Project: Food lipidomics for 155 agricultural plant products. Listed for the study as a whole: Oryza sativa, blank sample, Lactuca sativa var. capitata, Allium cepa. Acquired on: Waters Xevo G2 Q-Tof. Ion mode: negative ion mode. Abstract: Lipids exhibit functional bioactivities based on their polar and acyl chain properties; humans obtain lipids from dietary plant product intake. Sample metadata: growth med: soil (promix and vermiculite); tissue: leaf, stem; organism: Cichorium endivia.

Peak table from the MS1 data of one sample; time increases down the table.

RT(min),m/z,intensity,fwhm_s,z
12.07,696.479,6.4e2,4,-
12.07,197.808,2.0e2,5,-
12.07,938.550,1.9e2,2,-
12.07,100.932,6.0e2,2,-
12.07,739.464,2.2e2,2,-
12.07,757.446,1.8e2,2,-
12.07,757.460,2.8e2,3,-
12.09,136.054,2.1e2,1,-
12.09,157.933,1.6e2,2,-
12.10,793.451,3.1e2,1,-
12.10,952.549,2.3e2,1,-
12.10,187.941,2.0e2,2,-
12.11,100.934,4.7e2,3,-
12.11,937.532,2.6e2,2,-
12.11,127.053,1.9e2,1,-
12.11,694.460,5.2e2,2,-
12.11,139.009,2.7e2,1,-
12.12,951.534,2.1e2,3,-
12.12,697.477,4.6e2,2,-
12.12,670.461,2.2e2,2,-
12.12,142.883,3.0e2,2,-
12.13,158.976,6.0e2,4,-
12.13,756.445,3.4e2,4,-
12.14,791.423,2.9e2,2,-
12.14,780.445,1.7e2,2,-
12.14,672.466,6.3e2,3,-
12.14,691.439,3.8e2,2,-
12.14,123.058,1.9e2,2,-
12.15,697.488,5.2e2,5,-
12.15,100.935,5.4e2,2,-
12.15,322.716,2.3e2,3,-
12.15,937.555,2.1e2,1,-
12.16,699.503,2.6e2,1,-
12.16,673.477,4.1e2,1,-
12.17,758.459,2.4e2,1,-
12.17,110.036,2.2e2,2,-
12.17,937.535,1.8e2,1,-
12.17,324.714,1.8e2,2,-
12.17,694.464,4.5e2,3,-
12.17,669.459,3.7e2,1,-
12.17,769.444,1.7e2,1,-
12.17,123.059,1.9e2,2,-
12.17,112.999,1.7e2,2,-
12.18,142.884,2.9e2,1,-
12.18,938.544,2.2e2,3,-
12.18,320.715,2.0e2,3,-
12.18,755.464,1.9e2,2,-
12.18,734.461,1.9e2,1,-
12.18,144.880,5.9e2,2,-
12.18,158.974,3.9e2,3,-
12.18,106.041,2.6e2,3,-
12.19,106.043,1.5e2,4,-
12.19,691.439,2.0e2,2,-
12.19,134.033,1.7e2,2,-
12.20,197.810,1.8e2,2,-
12.20,144.884,1.8e2,3,-
12.21,937.560,3.3e2,2,-
12.21,157.930,2.8e2,2,-
12.21,699.498,1.9e2,2,-
12.21,485.284,1.8e2,2,-
12.21,322.724,1.7e2,2,-
12.21,698.475,1.5e2,2,-
12.22,180.837,4.5e2,1,-
12.22,123.055,4.4e2,3,-
12.22,144.880,1.8e2,2,-
12.23,815.432,2.4e2,2,-
12.23,144.889,2.0e2,1,-
12.23,112.996,3.5e2,1,-
12.24,763.458,1.7e2,3,-
12.24,146.965,2.8e2,5,-
12.25,734.461,1.6e2,2,-
12.27,780.448,1.8e2,2,-
12.27,159.975,1.6e2,3,-
12.27,100.936,4.2e2,3,-
12.27,148.053,1.9e2,2,-
12.27,793.417,1.5e2,4,-
12.28,691.443,2.5e2,3,-
12.28,187.943,2.2e2,2,-
12.28,231.935,1.6e2,2,-
12.28,322.721,3.2e2,2,-
12.29,144.884,3.3e2,3,-
12.29,134.037,2.2e2,3,-
12.29,219.848,1.5e2,3,-
12.29,937.562,3.0e2,1,-
12.29,757.451,1.8e2,2,-
12.29,753.424,3.0e2,2,-
12.29,792.418,1.7e2,2,-
12.31,769.441,1.8e2,1,-
12.31,699.508,1.8e2,2,-
12.31,938.549,2.2e2,2,-
12.31,144.880,4.5e2,1,-
12.32,669.448,7.4e2,3,-
12.33,758.464,3.0e2,2,-
12.33,937.529,1.9e2,2,-
12.33,672.476,5.7e2,5,-
12.33,158.974,4.3e2,5,-
12.33,670.455,3.1e2,3,-
12.33,130.040,1.7e2,2,-
12.34,320.721,2.6e2,3,-
12.34,793.446,2.6e2,3,-
